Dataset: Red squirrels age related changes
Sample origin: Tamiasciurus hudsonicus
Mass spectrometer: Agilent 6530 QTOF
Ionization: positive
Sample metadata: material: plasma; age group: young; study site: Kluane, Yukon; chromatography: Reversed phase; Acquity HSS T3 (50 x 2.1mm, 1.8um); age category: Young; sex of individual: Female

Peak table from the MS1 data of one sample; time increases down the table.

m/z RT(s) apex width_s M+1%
336.320 1343 3.2e3 3 -
626.299 1343 2.9e3 4 -
447.310 1343 2.9e3 3 -
271.637 1343 2.8e3 3 -
141.960 1343 1.1e4 5 -
321.240 1343 9.5e3 3 -
453.337 1343 5.7e3 4 -
335.257 1343 5.6e3 4 -
305.244 1343 5.0e3 3 -
309.241 1343 5.0e3 2 -
167.012 1343 3.9e3 4 -
357.242 1343 3.6e3 3 -
126.986 1343 3.1e3 5 -
433.301 1343 2.6e3 3 -
110.009 1343 2.5e3 5 -
701.547 1343 2.4e3 2 -
365.268 1343 2.4e3 3 -
514.359 1344 8.3e3 3 -
371.293 1344 6.3e3 3 -
116.986 1344 4.9e3 5 -
369.353 1344 3.4e3 4 -
269.246 1344 2.6e3 2 -
280.263 1344 2.5e3 3 -
602.294 1344 4.7e3 5 -
531.371 1344 3.7e3 6 -
352.317 1344 2.4e3 3 -
424.364 1344 2.3e3 3 -
606.310 1345 7.2e3 6 51
553.325 1345 5.3e3 5 54
612.324 1345 4.3e3 7 -
788.990 1345 3.7e3 4 85
578.282 1345 2.5e3 8 -
322.216 1345 2.5e3 3 -
288.641 1345 1.0e4 6 -
549.816 1345 6.3e3 4 -
625.454 1345 4.8e3 4 45
794.505 1345 4.1e3 3 95
288.142 1345 3.9e3 6 -
272.666 1345 3.4e3 4 -
289.147 1345 3.2e3 5 -
813.985 1345 2.3e3 8 -
517.372 1346 1.0e4 3 -
809.987 1346 6.6e3 4 76
548.813 1346 6.0e3 4 -
809.486 1346 3.4e3 4 -
290.639 1346 1.3e4 6 19
561.391 1346 8.9e3 5 -
556.439 1346 2.5e3 4 -
282.650 1346 2.5e3 5 -
605.425 1347 7.4e3 3 -
281.657 1347 5.9e3 7 -
530.789 1347 2.5e3 3 -
520.809 1347 7.4e3 4 -
780.981 1347 6.9e3 2 -
649.448 1347 5.9e3 3 46
553.319 1347 3.0e3 3 -
806.500 1347 2.9e3 8 -
970.670 1348 1.1e4 3 56
259.631 1348 8.2e3 2 -
534.824 1348 8.0e3 4 -
786.508 1348 7.3e3 3 80
535.827 1348 6.4e3 6 33
427.342 1348 4.0e3 3 33
796.002 1348 3.6e3 5 81
693.472 1348 3.4e3 3 -
765.491 1348 2.9e3 4 -
737.500 1348 2.7e3 4 -
791.980 1348 2.5e3 3 93
494.353 1348 2.5e3 3 -
437.341 1348 8.4e3 4 -
449.324 1348 7.1e3 4 39
593.302 1348 6.0e3 2 -
521.341 1348 4.9e3 11 -
617.279 1348 4.5e3 8 -
537.367 1348 4.5e3 2 -
771.019 1348 3.6e3 2 106
780.510 1348 2.9e3 3 -
624.283 1348 2.5e3 7 -
505.330 1348 2.4e3 3 -
758.536 1349 1.4e4 3 112
575.331 1349 1.2e4 2 -
558.352 1349 1.0e4 3 38
487.365 1349 7.2e3 5 38
331.263 1349 3.0e3 3 -
620.403 1349 2.8e3 3 -
495.351 1349 2.8e3 3 -
516.353 1349 2.4e3 6 -
491.335 1349 2.4e3 3 -
313.252 1349 2.3e3 2 -
602.299 1349 5.6e3 4 -
531.380 1349 4.6e3 2 -
721.572 1349 3.9e3 3 -
182.980 1349 2.9e3 9 -
604.298 1349 2.7e3 3 -
675.434 1349 2.3e3 5 -
789.468 1350 8.8e3 2 -
469.317 1350 5.5e3 6 30
543.327 1350 4.5e3 12 -
311.252 1350 4.4e3 3 -
728.446 1350 4.3e3 5 47
775.496 1350 3.4e3 4 79
676.428 1350 3.0e3 6 -
596.331 1350 2.8e3 3 -
585.376 1350 2.4e3 3 -
581.349 1350 2.3e3 7 -
308.192 1350 1.3e4 3 -
267.164 1350 9.8e3 3 -
309.208 1350 7.9e3 3 -
326.165 1350 7.8e3 3 -
307.228 1350 7.4e3 3 -
463.338 1350 7.3e3 3 -
790.482 1350 4.1e3 3 49
519.837 1350 3.3e3 4 -
324.163 1350 3.0e3 2 -
313.170 1350 3.0e3 3 -
154.599 1350 2.9e3 3 -
328.160 1350 2.7e3 3 -
281.246 1350 2.3e3 3 -
535.332 1351 1.2e4 6 -
438.301 1351 9.0e3 2 -
401.271 1351 3.8e3 2 -
460.286 1351 2.9e3 3 -
606.297 1351 2.9e3 4 -
663.450 1351 2.4e3 4 -
389.265 1351 2.3e3 2 -
283.642 1351 1.2e4 3 31
538.317 1351 1.1e4 3 -
451.794 1351 7.4e3 3 50
372.311 1351 6.5e3 3 -
197.120 1351 6.5e3 3 31
590.300 1351 6.4e3 4 45
600.328 1351 5.6e3 3 -
305.154 1351 5.0e3 4 -
540.320 1351 4.2e3 3 56
460.782 1351 2.9e3 2 -
793.498 1351 2.6e3 4 -
304.155 1352 1.1e4 3 28
539.316 1352 6.2e3 3 -
339.290 1352 5.8e3 3 -
263.237 1352 5.7e3 3 -
284.641 1352 5.3e3 3 -
282.644 1352 5.1e3 4 -
605.279 1352 4.5e3 2 -
555.365 1352 3.9e3 2 -
446.293 1352 2.3e3 2 -
468.311 1352 1.5e4 3 -
256.264 1352 5.1e3 3 -
490.297 1352 4.3e3 3 -
140.960 1352 3.0e3 8 -
515.341 1352 2.9e3 3 -
369.350 1353 1.1e4 5 28
831.474 1353 5.7e3 4 -
554.347 1353 2.7e3 4 -
417.300 1353 2.7e3 7 -
260.659 1353 8.0e3 3 -
393.302 1353 4.0e3 4 -
303.226 1353 3.3e3 4 -
557.334 1353 3.2e3 3 -
636.424 1353 2.7e3 5 -
566.322 1353 2.6e3 9 -
440.312 1354 8.8e3 2 -
302.650 1354 8.4e3 3 40
415.284 1354 7.8e3 4 -
567.342 1354 5.4e3 3 65
116.986 1354 5.1e3 14 -
699.444 1354 5.0e3 3 -
628.314 1354 4.5e3 3 -
283.263 1354 4.0e3 10 -
643.403 1354 3.6e3 5 -
301.650 1354 3.6e3 3 -
690.433 1354 3.1e3 4 -
473.329 1354 6.8e3 4 30
432.773 1354 6.0e3 3 -
378.330 1354 5.0e3 3 -
349.269 1354 4.9e3 4 -
531.381 1354 4.3e3 4 -
413.768 1354 3.5e3 3 75
688.423 1354 3.4e3 4 52
399.769 1354 3.4e3 3 -
465.326 1354 3.2e3 6 -
462.307 1354 2.8e3 3 -
666.432 1354 2.6e3 4 -
870.554 1354 2.3e3 2 -
595.401 1355 1.1e4 2 -
305.245 1355 1.1e4 8 22
159.093 1355 1.1e4 3 -
671.574 1355 9.7e3 3 58
877.724 1355 9.7e3 4 56
333.151 1355 8.2e3 3 -
491.337 1355 7.7e3 3 35
701.545 1355 6.4e3 4 -
875.710 1355 5.0e3 4 -
328.149 1355 4.6e3 2 -
453.331 1355 4.0e3 8 39
703.557 1355 3.6e3 5 -
243.210 1355 3.4e3 2 -
374.157 1355 2.6e3 3 -
631.432 1355 2.4e3 5 -
261.221 1355 1.3e4 3 21
301.213 1355 6.4e3 3 -
840.541 1355 4.3e3 3 -
555.844 1355 3.5e3 3 -
604.313 1356 7.0e3 6 -
846.549 1356 5.0e3 3 -
858.519 1356 4.3e3 3 56
693.448 1356 3.8e3 2 -
606.313 1356 3.4e3 6 -
702.431 1356 2.8e3 5 60
841.530 1356 2.3e3 4 -
552.330 1356 1.5e4 3 60
805.023 1356 1.2e4 3 96
451.319 1356 7.3e3 4 -
464.315 1356 6.7e3 3 -
240.101 1356 5.6e3 3 -
551.333 1356 5.2e3 3 61
814.015 1356 4.4e3 2 102
616.271 1356 3.9e3 4 -
544.845 1356 3.3e3 2 -
564.329 1356 3.2e3 7 56
817.524 1356 2.3e3 3 -
808.032 1357 1.4e4 3 87
429.335 1357 9.3e3 3 34
608.328 1357 7.3e3 6 -
184.073 1357 4.1e3 3 -
620.300 1357 3.9e3 3 -
609.324 1357 3.2e3 2 -
618.274 1357 2.6e3 3 -
628.299 1357 2.5e3 2 -
577.337 1357 2.5e3 4 62
558.352 1357 1.2e4 7 36
504.312 1357 1.1e4 2 -
998.701 1357 6.1e3 4 -
614.340 1357 5.6e3 6 45
605.315 1357 3.4e3 6 -
522.832 1357 2.3e3 3 -
337.270 1358 1.1e4 5 21
650.438 1358 1.0e4 4 42
443.334 1358 9.3e3 2 -
494.356 1358 5.0e3 4 -
452.320 1358 3.9e3 5 -
408.776 1358 3.3e3 3 -
260.641 1358 3.0e3 4 -
516.343 1358 3.0e3 4 -
704.444 1358 1.1e4 5 40
487.359 1358 8.7e3 3 -
575.404 1358 8.1e3 3 33
335.256 1358 7.6e3 3 -
672.417 1358 5.1e3 4 53
535.349 1358 4.8e3 7 59
309.239 1358 4.2e3 4 -
476.343 1358 3.8e3 6 -
700.420 1358 3.7e3 3 -
678.442 1358 3.2e3 3 49
182.976 1358 3.1e3 5 -
570.451 1358 2.6e3 3 -
176.953 1358 2.6e3 13 -
99.969 1359 1.5e4 14 -
273.666 1359 1.4e4 3 11
303.232 1359 7.9e3 3 -
619.436 1359 5.8e3 3 -
663.459 1359 5.3e3 5 -
101.965 1359 5.2e3 14 -
293.182 1359 4.5e3 4 -
455.318 1359 4.3e3 4 -
685.417 1359 4.2e3 3 54
167.012 1359 3.9e3 12 -
174.957 1359 3.9e3 15 -
707.484 1359 3.2e3 9 -
555.336 1359 2.9e3 7 -
127.962 1359 2.8e3 9 -
354.175 1359 2.6e3 4 -
513.350 1359 2.5e3 4 -
140.961 1359 2.5e3 4 -
588.323 1359 2.5e3 3 -
514.361 1359 2.5e3 2 -
313.275 1359 2.4e3 5 -
671.573 1359 1.3e4 3 56
140.995 1359 1.3e4 14 -
168.982 1359 1.2e4 9 17
282.278 1359 9.7e3 4 -
875.709 1359 8.9e3 3 62
701.546 1359 8.4e3 3 54
421.310 1359 6.7e3 2 -
466.328 1359 5.7e3 3 45
142.990 1359 4.8e3 14 -
718.433 1359 4.5e3 3 -
703.557 1359 4.5e3 3 -
931.713 1359 3.5e3 3 -
638.400 1359 3.4e3 4 -
147.953 1359 3.2e3 13 -
660.400 1359 3.2e3 4 -
287.235 1359 3.1e3 3 -
98.962 1359 2.7e3 14 -
662.420 1359 2.7e3 2 -
281.172 1359 2.6e3 2 -
133.930 1359 2.5e3 13 -
901.723 1359 2.4e3 2 -
631.441 1359 2.4e3 4 -
321.240 1360 1.5e4 3 -
419.316 1360 1.5e4 2 -
636.592 1360 3.5e3 2 -
173.961 1360 3.0e3 13 -
596.368 1360 3.0e3 2 -
964.660 1360 1.2e4 3 63
310.164 1360 3.6e3 6 -
432.774 1360 3.3e3 3 -
554.333 1361 8.6e3 5 -
550.381 1361 6.1e3 3 -
550.829 1361 5.3e3 5 -
544.847 1361 4.8e3 4 -
814.512 1361 1.3e4 4 95
626.302 1361 5.8e3 7 46
813.514 1361 4.5e3 5 -
811.011 1361 3.3e3 4 63
812.514 1361 3.2e3 5 -
526.575 1362 1.0e4 5 -
506.360 1362 5.5e3 8 39
815.512 1363 7.7e3 4 -
535.358 1363 2.7e3 6 -
312.161 1363 7.4e3 6 38
809.034 1363 7.1e3 5 -
813.010 1363 6.1e3 4 -
548.828 1363 5.7e3 5 -
784.002 1363 4.9e3 3 92
310.162 1363 3.5e3 3 -
531.808 1363 2.9e3 4 -
287.148 1363 2.4e3 4 -
291.648 1364 1.0e4 6 33
289.650 1364 7.7e3 6 36
311.664 1364 5.9e3 5 -
522.822 1364 5.3e3 4 -
551.834 1364 5.1e3 5 -
627.469 1364 4.7e3 4 -
554.835 1364 4.6e3 4 -
260.640 1364 4.0e3 3 -
810.522 1364 3.1e3 6 -
609.330 1364 2.7e3 4 -
433.782 1364 1.4e4 3 55
619.293 1364 1.1e4 7 44
329.247 1364 6.2e3 3 32
273.257 1364 3.0e3 2 -
651.324 1364 2.7e3 4 -
361.170 1365 1.1e4 4 -
343.194 1365 8.2e3 4 -
459.810 1365 6.7e3 2 -
441.299 1365 6.3e3 4 44
860.534 1365 4.6e3 4 57
349.213 1365 3.8e3 2 -
694.456 1365 3.6e3 4 -
884.543 1365 2.5e3 7 73
664.622 1365 2.4e3 3 59
367.196 1365 2.3e3 4 -
357.300 1365 1.2e4 3 23
335.255 1365 1.2e4 4 23
614.346 1365 1.0e4 4 -
604.314 1365 9.6e3 4 39
848.573 1365 8.1e3 3 48
623.428 1365 7.4e3 3 -
339.287 1365 7.1e3 4 -
842.554 1365 6.7e3 3 53
676.437 1365 6.4e3 4 55
306.250 1365 6.3e3 4 -
104.107 1365 5.5e3 5 -
374.327 1365 4.7e3 3 -
545.356 1365 4.5e3 4 -
693.456 1365 4.1e3 3 -
630.428 1365 4.1e3 5 -
872.571 1365 3.6e3 5 62
690.446 1365 3.0e3 6 -
850.550 1365 2.6e3 5 -
746.463 1365 2.5e3 4 -
882.529 1365 2.4e3 4 -
327.229 1365 2.3e3 2 -
455.317 1366 1.1e4 3 34
629.440 1366 1.0e4 5 -
542.325 1366 9.7e3 4 -
309.241 1366 9.2e3 3 -
556.362 1366 9.0e3 3 39
263.237 1366 7.4e3 4 -
434.790 1366 6.6e3 3 -
363.289 1366 5.9e3 4 -
718.456 1366 5.6e3 3 -
658.410 1366 4.6e3 3 -
556.854 1366 4.3e3 3 -
868.557 1366 4.1e3 4 52
569.361 1366 3.9e3 4 -
334.171 1366 3.6e3 4 -
463.341 1366 3.4e3 12 -
649.454 1366 3.2e3 5 -
645.424 1366 3.0e3 6 -
570.363 1366 2.9e3 6 -
521.347 1366 2.9e3 10 -
740.451 1366 2.8e3 3 -
712.429 1366 2.8e3 5 -
313.273 1366 2.7e3 3 -
830.542 1366 2.7e3 8 61
838.551 1366 2.6e3 4 -
772.476 1366 2.6e3 7 -
606.448 1366 2.5e3 4 -
716.451 1366 2.5e3 3 -
